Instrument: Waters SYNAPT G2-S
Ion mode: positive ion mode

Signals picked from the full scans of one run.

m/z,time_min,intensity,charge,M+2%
226.1440,8.09,1.6e3,-,-
228.1712,8.09,1.5e3,-,-
769.3588,8.09,1.5e3,-,-
365.1560,8.09,1.2e3,-,-
762.2184,8.09,6.0e2,-,-
305.1238,8.17,8.4e3,-,-
270.1339,8.17,3.9e3,-,-
212.1030,8.17,2.0e3,-,-
290.9805,8.17,1.9e3,-,-
497.3024,8.17,1.8e3,-,-
518.2360,8.17,9.8e2,-,-
561.2635,8.17,9.4e2,-,-
346.3100,8.17,8.4e2,-,-
611.1903,8.17,7.9e2,-,-
607.2857,8.23,1.0e4,-,-
332.9554,8.23,3.8e3,-,-
326.9402,8.23,2.4e3,-,-
479.9508,8.23,1.9e3,-,-
552.2438,8.23,1.7e3,-,-
316.9808,8.23,1.2e3,-,-
761.9189,8.23,1.1e3,-,-
625.3240,8.31,8.7e3,-,-
348.9296,8.31,6.6e3,-,-
233.0632,8.31,6.6e3,-,-
364.9035,8.31,6.4e3,-,-
600.2994,8.31,4.6e3,-,-
495.9255,8.31,4.2e3,-,-
739.2031,8.31,4.0e3,-,-
281.0494,8.31,3.8e3,-,-
591.3125,8.31,3.7e3,1,-
134.1177,8.31,3.7e3,-,-
511.8990,8.31,3.6e3,-,-
489.9086,8.31,3.6e3,-,-
755.1786,8.31,3.3e3,-,-
200.1758,8.31,2.3e3,-,-
642.9218,8.31,2.3e3,-,-
783.9006,8.31,2.2e3,-,-
366.9012,8.31,1.8e3,-,-
201.1612,8.31,1.7e3,-,-
799.8703,8.31,1.6e3,-,-
